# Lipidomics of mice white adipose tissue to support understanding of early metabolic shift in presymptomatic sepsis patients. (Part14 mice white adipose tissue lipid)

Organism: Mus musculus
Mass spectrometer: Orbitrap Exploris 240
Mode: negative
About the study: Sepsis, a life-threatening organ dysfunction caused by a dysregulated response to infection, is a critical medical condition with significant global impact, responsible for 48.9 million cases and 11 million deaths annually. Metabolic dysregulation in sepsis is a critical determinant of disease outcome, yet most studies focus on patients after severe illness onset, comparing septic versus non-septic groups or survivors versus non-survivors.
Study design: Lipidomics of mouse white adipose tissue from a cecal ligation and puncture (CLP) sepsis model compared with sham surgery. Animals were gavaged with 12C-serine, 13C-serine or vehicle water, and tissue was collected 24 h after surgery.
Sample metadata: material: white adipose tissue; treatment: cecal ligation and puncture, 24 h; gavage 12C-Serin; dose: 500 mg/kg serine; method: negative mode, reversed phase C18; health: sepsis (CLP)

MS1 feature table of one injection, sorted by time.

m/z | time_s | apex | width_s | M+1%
637.052 | 119 | 6.1e5 | 5 | 45
585.981 | 119 | 5.4e5 | 5 | 35
606.038 | 119 | 3.4e5 | 6 | -
645.947 | 119 | 3.2e5 | 3 | 54
658.974 | 119 | 1.9e5 | 3 | -
589.975 | 119 | 1.6e5 | 5 | -
600.005 | 119 | 1.2e5 | 5 | -
675.024 | 120 | 8.6e5 | 8 | -
667.116 | 120 | 3.7e5 | 7 | 52
234.761 | 120 | 2.3e5 | 85 | -
694.109 | 120 | 2.1e5 | 7 | -
321.904 | 120 | 1.7e5 | 19 | -
638.833 | 120 | 1.2e5 | 13 | -
203.087 | 121 | 9.2e5 | 5 | -
722.008 | 121 | 8.0e5 | 7 | -
699.970 | 121 | 6.6e5 | 5 | 42
371.065 | 121 | 6.2e5 | 4 | 20
683.005 | 121 | 6.0e5 | 5 | 57
721.012 | 121 | 5.7e5 | 7 | -
693.034 | 121 | 3.2e5 | 8 | 70
702.086 | 121 | 3.0e5 | 6 | -
659.005 | 121 | 2.9e5 | 7 | -
738.015 | 121 | 2.9e5 | 6 | 61
1185.169 | 121 | 2.2e5 | 4 | -
227.496 | 121 | 1.7e5 | 5 | -
301.023 | 121 | 1.2e5 | 3 | -
561.131 | 121 | 1.0e6 | 4 | 58
695.976 | 121 | 8.8e5 | 5 | 68
299.026 | 121 | 5.8e5 | 5 | -
1122.192 | 121 | 5.4e5 | 4 | 96
695.109 | 121 | 4.6e5 | 6 | 69
684.053 | 121 | 3.5e5 | 7 | 45
1159.170 | 121 | 2.8e5 | 5 | -
560.135 | 121 | 2.7e5 | 4 | -
606.140 | 121 | 2.3e5 | 4 | -
706.005 | 121 | 2.2e5 | 6 | -
625.031 | 121 | 2.2e5 | 4 | -
714.033 | 121 | 2.1e5 | 9 | -
255.770 | 121 | 2.0e5 | 10 | -
201.071 | 121 | 1.9e5 | 6 | -
257.768 | 121 | 1.5e5 | 5 | -
300.026 | 121 | 1.4e5 | 6 | -
716.034 | 121 | 1.4e5 | 7 | -
619.059 | 121 | 1.2e5 | 5 | -
227.493 | 121 | 1.2e5 | 7 | -
607.137 | 122 | 1.0e6 | 4 | 64
668.033 | 122 | 6.9e5 | 9 | 49
298.047 | 122 | 5.8e5 | 4 | -
698.974 | 122 | 5.1e5 | 5 | -
664.059 | 122 | 4.3e5 | 4 | 56
203.074 | 122 | 3.5e5 | 5 | -
635.060 | 122 | 3.5e5 | 4 | -
703.084 | 122 | 3.0e5 | 5 | -
480.309 | 122 | 2.7e5 | 3 | -
359.083 | 122 | 2.5e5 | 2 | -
686.005 | 122 | 2.4e5 | 6 | -
705.007 | 122 | 2.3e5 | 5 | -
285.065 | 122 | 2.3e5 | 3 | -
704.002 | 122 | 2.3e5 | 10 | -
616.119 | 122 | 2.1e5 | 4 | -
1158.170 | 122 | 2.0e5 | 4 | -
230.766 | 122 | 2.0e5 | 16 | -
1169.195 | 122 | 2.0e5 | 3 | -
618.057 | 122 | 1.8e5 | 3 | -
310.931 | 122 | 1.8e5 | 6 | -
687.018 | 122 | 1.6e5 | 8 | -
764.057 | 122 | 1.4e5 | 5 | -
418.894 | 122 | 1.4e5 | 5 | -
679.025 | 122 | 1.1e5 | 5 | -
720.010 | 123 | 9.2e5 | 8 | -
701.086 | 123 | 6.4e5 | 5 | -
730.039 | 123 | 5.6e5 | 7 | 65
658.004 | 123 | 5.2e5 | 8 | -
719.091 | 123 | 4.1e5 | 5 | 45
623.109 | 123 | 4.0e5 | 6 | 58
748.044 | 123 | 3.5e5 | 6 | 59
615.118 | 123 | 2.1e5 | 5 | -
697.047 | 123 | 1.9e5 | 7 | -
253.773 | 123 | 1.5e5 | 6 | -
698.049 | 123 | 1.4e5 | 7 | -
689.016 | 123 | 1.4e5 | 7 | -
762.057 | 123 | 1.3e5 | 7 | -
962.291 | 123 | 4.5e5 | 3 | 66
678.062 | 123 | 4.1e5 | 7 | 67
723.009 | 123 | 3.7e5 | 7 | 67
933.337 | 123 | 3.7e5 | 3 | 90
952.262 | 123 | 3.7e5 | 3 | 89
676.023 | 123 | 3.0e5 | 7 | 47
693.134 | 123 | 2.6e5 | 5 | -
447.064 | 123 | 1.6e5 | 7 | -
457.190 | 123 | 1.5e5 | 3 | -
681.026 | 123 | 1.4e5 | 7 | -
889.369 | 124 | 4.1e5 | 4 | 77
488.074 | 124 | 3.2e5 | 3 | -
649.089 | 124 | 1.6e5 | 3 | -
586.819 | 124 | 1.4e5 | 16 | -
834.307 | 124 | 1.2e5 | 3 | -
474.192 | 125 | 4.6e5 | 3 | -
595.101 | 125 | 1.5e5 | 3 | -
695.031 | 125 | 1.4e5 | 5 | -
